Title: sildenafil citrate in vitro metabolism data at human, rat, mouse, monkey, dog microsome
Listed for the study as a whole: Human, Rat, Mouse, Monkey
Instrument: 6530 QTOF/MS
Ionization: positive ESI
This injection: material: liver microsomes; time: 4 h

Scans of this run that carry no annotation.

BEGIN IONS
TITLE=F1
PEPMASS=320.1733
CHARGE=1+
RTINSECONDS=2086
100.0484 100
107.0197 7
107.0851 6
111.0296 8
119.0886 9
121.0645 10
121.1015 7
125.0547 14
128.0460 6
135.0853 11
145.0118 8
155.0829 7
157.0970 8
169.0653 12
172.1151 8
173.1303 7
178.0741 16
205.0977 6
217.0441 5
234.1035 5
236.0832 5
309.1061 5
END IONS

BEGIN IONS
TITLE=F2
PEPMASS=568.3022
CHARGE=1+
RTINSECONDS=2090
100.0484 100
101.0571 6
143.0711 5
END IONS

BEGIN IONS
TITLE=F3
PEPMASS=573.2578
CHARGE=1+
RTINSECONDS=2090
113.0599 2
119.0842 2
187.1063 1
223.1459 2
253.1025 2
271.1206 5
325.1251 4
326.1351 1
341.1270 1
343.1397 33
344.1392 5
345.1408 1
413.1848 1
429.2211 2
485.2027 2
501.2308 18
502.2393 5
573.2573 100
END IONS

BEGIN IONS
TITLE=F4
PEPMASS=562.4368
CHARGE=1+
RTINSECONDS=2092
102.9857 53
107.0853 11
109.1010 37
111.1130 10
119.0850 9
120.9964 60
121.1103 9
123.0799 10
123.1147 25
125.0965 9
133.0893 12
135.1166 29
145.0970 17
147.1167 16
151.1452 8
163.1105 8
173.0550 7
173.1342 11
307.2629 69
308.2654 38
309.2806 100
310.2834 19
END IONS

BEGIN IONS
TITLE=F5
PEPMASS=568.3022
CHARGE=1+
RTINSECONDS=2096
100.0485 100
101.0543 17
121.1039 6
143.0700 5
END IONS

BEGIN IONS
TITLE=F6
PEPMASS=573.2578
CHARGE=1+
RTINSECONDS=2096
107.0867 2
109.1005 2
135.1113 1
137.0950 1
269.1063 1
271.1148 3
325.1275 4
343.1389 28
344.1451 3
345.1435 2
485.1995 3
501.2370 18
502.2435 5
503.2423 1
573.2584 100
END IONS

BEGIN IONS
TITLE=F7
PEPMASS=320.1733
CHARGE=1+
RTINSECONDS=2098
100.0495 100
101.0523 30
107.0902 32
108.9616 41
109.0680 46
110.9781 32
111.0813 21
112.9855 23
122.1052 36
123.0916 41
133.1051 21
135.0773 24
145.0451 27
157.0970 38
158.0652 29
161.0243 39
167.0838 29
187.1064 42
191.0814 48
201.1234 22
221.1338 28
259.1113 32
END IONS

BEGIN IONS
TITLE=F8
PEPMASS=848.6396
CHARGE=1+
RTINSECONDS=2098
115.0759 19
117.0922 100
118.0939 8
175.1354 25
233.1750 5
309.2805 4
END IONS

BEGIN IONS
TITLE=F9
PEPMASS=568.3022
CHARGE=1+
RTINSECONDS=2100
100.0483 100
101.0523 5
END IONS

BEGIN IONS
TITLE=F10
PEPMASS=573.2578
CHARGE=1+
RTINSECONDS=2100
121.1011 1
135.1144 1
187.1076 1
199.1430 1
233.1494 1
253.1097 1
271.1147 5
272.1130 1
325.1260 2
343.1392 28
344.1457 4
345.1467 3
501.2350 16
502.2411 3
503.2341 1
573.2565 100
END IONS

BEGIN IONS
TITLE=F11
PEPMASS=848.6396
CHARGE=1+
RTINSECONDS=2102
101.0972 7
115.0778 14
117.0924 100
118.0977 10
175.1335 23
176.1352 4
END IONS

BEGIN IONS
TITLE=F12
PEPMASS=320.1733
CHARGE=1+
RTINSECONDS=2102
100.0490 100
101.0537 12
107.0876 15
109.0756 13
110.9783 13
111.0273 8
113.0285 19
123.0270 11
123.0686 9
125.0592 32
128.0605 13
130.0699 9
135.1167 9
136.0675 8
141.0736 10
142.0829 8
143.0253 9
143.0853 9
149.0987 9
167.1035 16
221.0975 9
277.1226 9
END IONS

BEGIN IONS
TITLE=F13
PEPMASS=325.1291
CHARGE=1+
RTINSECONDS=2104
104.0331 56
110.9573 43
119.0861 46
121.1011 44
123.0394 76
123.0789 57
129.0676 61
130.9643 76
139.0844 43
143.0905 49
143.9490 56
159.1201 50
162.1174 88
163.0049 67
170.1067 53
171.0728 48
182.9300 56
190.9223 47
205.0833 98
209.1277 78
236.1114 100
262.1109 48
END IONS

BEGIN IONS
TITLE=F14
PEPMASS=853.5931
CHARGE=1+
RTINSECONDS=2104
109.0660 1
117.0885 2
134.0846 3
137.0606 2
146.0972 2
151.0509 3
154.0441 2
189.1619 2
193.1533 1
197.1517 1
228.1608 2
269.0651 2
294.2158 2
298.0793 1
325.1170 3
407.2547 1
419.2820 2
435.1358 1
439.1896 2
461.6890 2
723.3837 1
853.5895 100
END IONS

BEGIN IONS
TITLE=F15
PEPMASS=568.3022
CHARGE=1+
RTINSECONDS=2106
100.0484 100
101.0518 8
END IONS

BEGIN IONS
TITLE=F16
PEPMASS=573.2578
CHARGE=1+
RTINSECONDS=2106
253.1072 3
271.1196 3
272.1237 2
325.1320 2
343.1393 34
344.1452 3
485.1957 2
501.2340 12
502.2353 4
573.2586 100
END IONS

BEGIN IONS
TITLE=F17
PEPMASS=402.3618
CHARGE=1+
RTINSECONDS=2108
105.0687 7
107.0559 5
109.0676 10
109.1014 19
111.1208 6
119.0874 10
121.0994 18
136.1191 6
139.0029 5
145.0203 10
146.1070 6
163.0831 7
164.9337 7
171.0692 10
173.0937 5
183.0507 9
183.1142 11
214.1265 6
232.9217 5
283.2636 100
284.2693 10
285.2618 8
END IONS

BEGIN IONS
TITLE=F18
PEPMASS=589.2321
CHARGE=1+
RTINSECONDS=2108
100.0466 38
109.1059 67
114.0503 43
123.1077 39
127.0737 42
147.1151 39
169.1057 46
171.0717 36
203.0944 47
209.1346 52
213.1289 59
253.1593 54
263.1171 38
277.1999 37
279.2121 57
296.2001 57
305.1938 50
308.2090 46
309.2729 56
325.1315 100
343.1328 58
411.1751 43
END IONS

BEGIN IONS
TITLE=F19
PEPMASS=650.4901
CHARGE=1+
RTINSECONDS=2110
105.0668 6
107.0827 13
109.1011 13
117.0909 8
121.1024 10
123.1148 7
133.0922 24
134.0879 5
145.1026 8
151.1109 5
151.1495 6
159.1205 5
195.0902 6
199.1323 6
215.1808 7
245.2211 5
307.2656 61
308.2663 18
309.2804 100
310.2856 15
311.2964 9
353.3408 9
END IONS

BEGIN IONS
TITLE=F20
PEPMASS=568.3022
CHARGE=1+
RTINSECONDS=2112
100.0483 100
101.0508 7
143.0695 7
257.1683 4
END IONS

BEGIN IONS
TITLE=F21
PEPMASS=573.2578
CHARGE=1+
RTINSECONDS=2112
109.1014 2
221.1324 1
224.1167 2
271.1180 3
325.1351 3
343.1382 35
344.1436 6
485.1951 2
501.2322 11
502.2372 4
573.2578 100
END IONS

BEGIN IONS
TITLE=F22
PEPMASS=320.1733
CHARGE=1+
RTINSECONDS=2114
100.0489 100
100.9920 9
101.0533 8
105.0741 9
107.0874 14
119.0854 24
121.0476 9
123.0775 11
125.0635 12
130.0745 7
132.0862 11
134.1057 6
135.0567 13
137.0983 11
140.0460 8
141.0710 9
162.0379 6
164.1299 12
188.9859 7
194.0466 17
222.2210 6
250.1574 15
END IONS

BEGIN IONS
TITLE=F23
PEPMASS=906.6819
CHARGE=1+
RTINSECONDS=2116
101.0965 8
115.0770 13
117.0920 100
118.0941 5
175.1349 15
176.1381 4
233.1759 11
END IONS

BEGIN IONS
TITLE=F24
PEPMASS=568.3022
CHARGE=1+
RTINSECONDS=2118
100.0485 100
101.0509 14
177.1648 5
265.1642 4
END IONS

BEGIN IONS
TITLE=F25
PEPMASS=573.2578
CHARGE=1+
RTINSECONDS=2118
101.0594 1
107.0892 1
109.0997 1
193.0985 1
215.1319 1
253.1070 3
271.1164 4
272.1183 1
283.2650 1
325.1331 3
343.1402 27
344.1443 4
486.1996 1
501.2343 18
502.2361 4
573.2573 100
END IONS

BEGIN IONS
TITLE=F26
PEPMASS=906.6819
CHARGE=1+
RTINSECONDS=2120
115.0767 12
117.0918 100
118.0932 13
175.1346 26
233.1715 6
END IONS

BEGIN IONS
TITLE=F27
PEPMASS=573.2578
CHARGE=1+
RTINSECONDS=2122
100.0479 1
121.0988 2
123.1174 1
125.0970 1
187.1114 1
215.1321 2
253.1070 2
271.1166 6
283.2670 2
284.2616 1
325.1279 1
343.1409 28
344.1437 5
485.2066 1
501.2332 11
502.2350 2
573.2569 100
END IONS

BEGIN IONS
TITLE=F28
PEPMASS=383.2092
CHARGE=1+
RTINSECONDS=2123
105.0695 53
107.0866 65
109.1032 52
110.1011 100
111.0802 52
113.0595 46
115.0528 45
119.0865 54
123.0846 43
127.0726 47
132.0926 73
133.1001 72
137.0889 45
146.0108 74
147.1180 46
149.0938 49
154.0756 82
159.1203 74
163.1078 43
201.0831 70
239.1163 54
255.1364 79
END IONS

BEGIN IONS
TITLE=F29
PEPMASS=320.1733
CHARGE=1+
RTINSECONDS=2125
100.0479 100
101.0193 11
102.9477 25
105.0668 16
108.0289 16
114.9499 17
117.0015 13
120.0854 24
121.0511 12
123.0766 18
128.0611 16
131.1064 16
142.9094 12
145.0128 16
147.0647 13
151.0335 27
153.0491 16
179.0824 12
222.0213 12
253.0491 14
267.1328 28
279.1637 14
END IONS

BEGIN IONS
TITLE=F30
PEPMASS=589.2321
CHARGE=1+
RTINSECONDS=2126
102.0659 47
107.0869 33
109.1026 91
113.0572 47
121.0640 45
123.0469 44
123.1152 40
125.1017 53
129.0639 46
134.0215 53
135.1178 47
159.1184 56
169.0594 40
170.1541 33
187.1098 46
219.1422 39
252.1475 37
269.1842 35
279.1801 39
293.1804 33
325.1242 100
575.0983 46
END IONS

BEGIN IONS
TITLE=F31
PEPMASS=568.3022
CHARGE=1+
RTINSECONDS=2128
100.0482 100
101.0543 12
143.0692 6
END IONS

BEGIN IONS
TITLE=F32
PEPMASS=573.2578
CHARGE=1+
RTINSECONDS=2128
133.0881 1
145.0997 1
157.1100 1
221.1189 1
253.1051 4
271.1167 8
283.2652 2
325.1319 2
343.1396 28
344.1444 4
485.1991 2
501.2348 12
502.2395 4
573.2581 100
END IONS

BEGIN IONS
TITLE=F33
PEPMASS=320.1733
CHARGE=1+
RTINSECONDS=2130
100.0486 100
105.0695 16
108.1072 15
109.0604 14
109.9629 10
111.0452 20
111.0898 10
117.0153 19
119.0930 14
120.0822 21
123.0253 10
123.0799 28
125.0549 12
129.0072 14
136.9142 32
143.0781 15
157.0975 11
161.0727 12
192.0856 14
193.1657 11
203.1110 13
235.1065 20
END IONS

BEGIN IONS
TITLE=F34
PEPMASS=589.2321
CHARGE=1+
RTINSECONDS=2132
100.0472 56
108.0857 64
109.1027 61
123.0808 48
133.1039 47
135.0860 40
136.0867 55
145.0493 50
145.1022 38
183.1140 38
187.1092 43
188.1130 66
195.1184 36
199.1732 37
215.1054 40
223.1541 36
224.1506 44
237.1522 47
309.2752 59
325.1333 100
481.0655 40
575.1034 82
END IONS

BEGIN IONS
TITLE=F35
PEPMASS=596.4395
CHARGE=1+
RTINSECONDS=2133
109.1025 80
119.0838 22
121.0982 34
123.1163 40
133.0479 21
133.0832 22
137.0967 18
147.1180 21
149.1270 23
161.0601 21
185.1158 26
187.1053 18
199.1301 53
203.1403 16
209.0802 19
211.1654 22
245.2263 40
277.1920 17
297.2805 32
307.2673 100
325.1273 25
471.2579 18
END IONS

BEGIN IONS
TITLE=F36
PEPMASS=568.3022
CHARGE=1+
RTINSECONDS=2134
100.0488 100
101.0517 10
113.0583 4
END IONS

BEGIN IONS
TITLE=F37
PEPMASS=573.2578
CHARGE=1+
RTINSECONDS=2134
123.0776 1
253.1106 3
255.1787 1
271.1158 5
283.2632 1
325.1284 2
343.1397 29
344.1430 6
485.2050 2
501.2392 9
502.2348 4
573.2576 100
END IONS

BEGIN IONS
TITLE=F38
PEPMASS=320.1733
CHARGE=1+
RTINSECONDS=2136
100.0467 100
101.0473 49
105.0266 43
105.0709 53
109.0668 79
119.0764 35
121.0906 31
128.0527 40
131.0884 32
136.0668 32
147.1203 23
164.8799 28
165.0653 57
172.0786 31
181.1012 48
195.1154 34
197.1227 28
201.0700 25
205.0951 31
214.1189 26
223.0771 36
255.1162 44
END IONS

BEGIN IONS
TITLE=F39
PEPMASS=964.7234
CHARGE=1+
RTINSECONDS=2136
101.0965 10
115.0775 19
117.0927 100
118.0937 4
175.1337 25
233.1734 8
234.1816 4
END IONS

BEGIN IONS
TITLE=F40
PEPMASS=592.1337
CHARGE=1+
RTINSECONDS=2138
153.0702 9
169.0654 6
215.0292 11
227.0891 6
231.0225 14
233.0408 5
310.9851 5
325.0672 6
325.1263 12
343.0737 5
387.0231 6
405.0325 8
419.1095 22
420.1121 8
481.0659 34
482.0649 7
499.0769 6
575.1071 100
576.1113 37
577.1111 6
END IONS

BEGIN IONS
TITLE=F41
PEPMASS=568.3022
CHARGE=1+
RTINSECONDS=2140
100.0481 100
101.0481 6
143.0675 6
227.2037 19
END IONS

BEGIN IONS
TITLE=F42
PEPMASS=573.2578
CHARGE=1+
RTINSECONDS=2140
102.0497 1
109.1022 1
123.1148 2
153.0811 1
159.1090 1
271.1187 5
325.1284 1
343.1391 30
344.1429 5
345.1479 2
485.1935 2
486.2092 1
501.2354 13
502.2449 4
503.2551 2
573.2568 100
END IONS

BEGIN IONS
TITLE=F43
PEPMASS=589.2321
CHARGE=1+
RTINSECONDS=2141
107.0858 10
109.1037 5
111.0799 6
115.0767 5
119.0875 5
121.1023 5
152.0615 6
153.0841 7
175.0719 5
207.1190 5
231.0198 6
235.1439 5
310.9856 5
325.0663 7
325.1216 9
367.2198 8
405.0263 6
419.1074 16
481.0568 22
491.3239 5
575.1064 100
576.1108 5
END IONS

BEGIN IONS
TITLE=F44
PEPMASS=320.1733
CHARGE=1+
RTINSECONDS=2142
100.0491 100
100.9906 11
101.0607 7
109.0242 10
109.0650 12
113.0001 7
120.0806 9
121.0459 6
121.0995 9
133.1006 14
143.0811 9
143.9889 8
145.0104 8
145.0646 6
147.0230 6
159.0731 5
175.0507 8
194.1111 7
196.9738 6
219.0797 6
263.1222 7
293.1675 10
END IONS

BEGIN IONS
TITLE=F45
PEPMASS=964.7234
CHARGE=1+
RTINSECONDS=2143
112.0005 5
115.0777 5
117.0910 100
175.1351 24
233.1753 16
457.1816 5
568.3937 5
573.2598 4
615.7834 5
END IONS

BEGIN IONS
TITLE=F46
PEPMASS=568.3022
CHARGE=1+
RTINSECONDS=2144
100.0486 100
101.0512 12
109.1028 5
121.0993 6
143.0718 6
227.1988 7
END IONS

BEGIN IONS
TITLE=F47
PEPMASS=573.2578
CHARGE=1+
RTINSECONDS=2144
271.1183 5
325.1312 2
343.1393 34
344.1411 5
485.2058 3
501.2367 14
502.2370 3
573.2571 100
END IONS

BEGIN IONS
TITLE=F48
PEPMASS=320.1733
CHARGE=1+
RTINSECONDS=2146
100.0490 100
101.0627 11
105.0175 10
109.0075 12
123.0614 11
125.0244 13
125.1041 11
126.9880 10
130.0685 10
131.0883 13
137.0110 11
149.0267 16
149.1185 8
151.1366 21
159.9480 18
161.0475 9
167.0748 12
183.0808 22
191.0909 21
193.0949 11
207.1512 9
223.1540 12
END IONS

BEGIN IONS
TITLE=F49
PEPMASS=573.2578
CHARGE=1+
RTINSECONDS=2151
115.0701 1
271.1196 4
325.1314 2
343.1386 34
344.1414 5
485.2043 1
501.2343 12
502.2396 3
573.2562 100
END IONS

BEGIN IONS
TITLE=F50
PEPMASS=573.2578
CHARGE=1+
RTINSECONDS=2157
113.0589 2
119.0835 2
173.0937 2
173.1201 1
209.1342 2
253.1091 2
271.1180 3
325.1278 3
343.1394 31
344.1404 6
485.2089 2
501.2323 14
502.2398 3
573.2581 100
END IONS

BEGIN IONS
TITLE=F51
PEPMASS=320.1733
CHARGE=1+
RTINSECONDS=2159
100.0479 100
104.1055 10
107.0721 9
108.9631 21
109.0790 9
110.9633 13
124.9891 11
125.0589 9
129.0692 17
132.0870 24
139.9755 9
140.0613 13
145.0984 9
147.0034 9
149.0940 14
159.0704 9
176.0276 17
183.1127 14
196.9697 16
197.0573 10
205.1056 10
279.0984 10
END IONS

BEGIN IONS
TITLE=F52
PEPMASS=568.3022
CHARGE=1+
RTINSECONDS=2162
100.0481 100
101.0539 11
109.1008 5
143.0713 6
END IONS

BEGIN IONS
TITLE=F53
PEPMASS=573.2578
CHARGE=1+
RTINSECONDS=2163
121.1031 1
123.0797 1
209.1348 1
271.1182 4
343.1394 28
344.1435 5
413.1927 2
485.1930 1
501.2334 14
502.2410 5
573.2565 100
END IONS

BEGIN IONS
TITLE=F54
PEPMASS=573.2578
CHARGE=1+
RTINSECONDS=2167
109.0661 1
109.0984 2
253.1031 2
271.1199 7
283.2661 1
325.1299 3
343.1389 30
344.1437 6
485.2028 2
501.2377 12
502.2407 3
573.2565 100
END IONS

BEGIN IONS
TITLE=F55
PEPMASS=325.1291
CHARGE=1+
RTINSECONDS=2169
100.0392 35
105.0698 32
111.0823 27
123.0300 61
123.0787 38
123.1205 38
127.0952 27
129.0203 24
129.0718 23
129.9480 36
131.0501 100
137.0662 33
141.0415 28
141.0731 24
142.0738 33
155.0811 32
179.1652 25
203.0789 21
204.1658 26
205.1076 23
233.0035 37
298.1821 32
END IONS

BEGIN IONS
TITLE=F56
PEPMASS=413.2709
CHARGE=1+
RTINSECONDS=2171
102.0955 16
105.0696 69
107.0879 100
111.0295 49
111.0848 16
113.0544 25
119.0844 36
121.1033 15
123.1213 17
129.0419 57
142.0356 17
148.1258 17
151.0716 26
163.1066 18
170.0693 22
181.0702 52
181.1035 24
182.0773 25
183.1150 17
196.0043 34
239.1483 17
270.2384 16
END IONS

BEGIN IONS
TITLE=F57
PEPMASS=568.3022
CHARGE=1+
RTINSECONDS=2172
100.0478 100
101.0507 10
143.0715 5
277.1864 4
END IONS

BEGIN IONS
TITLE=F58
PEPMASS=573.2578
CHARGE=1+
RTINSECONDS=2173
109.1017 1
254.1183 1
271.1150 3
325.1284 3
343.1393 29
344.1430 6
345.1416 2
485.2070 2
501.2338 16
502.2355 4
573.2568 100
END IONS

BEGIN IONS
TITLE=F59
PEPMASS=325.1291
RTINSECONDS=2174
100.0470 21
103.0527 35
107.0869 100
108.9644 27
109.1025 36
111.0290 65
132.0095 28
133.0522 28
138.9710 41
142.9462 38
145.1028 20
163.0637 46
171.0781 34
199.1391 20
210.0785 34
213.1244 35
221.0965 24
226.0764 19
229.1270 21
239.1384 20
261.1362 31
262.1740 24
END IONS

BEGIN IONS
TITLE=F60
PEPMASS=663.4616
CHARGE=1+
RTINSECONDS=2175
109.1003 17
113.0582 7
119.0880 8
121.0988 11
133.0932 10
149.1257 8
307.1076 9
307.2615 10
309.2829 23
310.2842 7
311.2966 27
323.2824 7
327.0821 16
367.3510 11
383.1446 38
384.1489 10
439.2065 93
440.2091 30
495.2726 100
496.2755 46
551.3326 15
663.4591 21
END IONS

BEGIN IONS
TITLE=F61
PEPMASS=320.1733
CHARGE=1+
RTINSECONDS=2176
100.0480 100
107.0848 16
119.0194 8
121.0454 8
121.0922 11
123.0831 7
123.1167 10
125.0587 34
128.9733 5
129.0686 9
131.8790 9
153.0982 6
168.9289 5
171.0712 17
178.0862 6
192.9513 6
194.1084 6
207.1192 7
217.1425 7
249.1133 8
275.1393 6
287.1772 6
END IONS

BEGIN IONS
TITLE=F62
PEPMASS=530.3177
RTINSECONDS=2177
179.0864 23
180.0900 4
221.1342 100
222.1395 15
223.1156 13
247.1505 13
END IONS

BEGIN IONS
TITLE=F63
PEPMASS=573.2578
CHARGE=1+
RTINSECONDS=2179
121.1036 1
253.1089 2
271.1162 3
325.1321 3
343.1399 30
344.1431 7
457.2020 1
485.2020 2
501.2343 13
502.2393 3
573.2575 100
END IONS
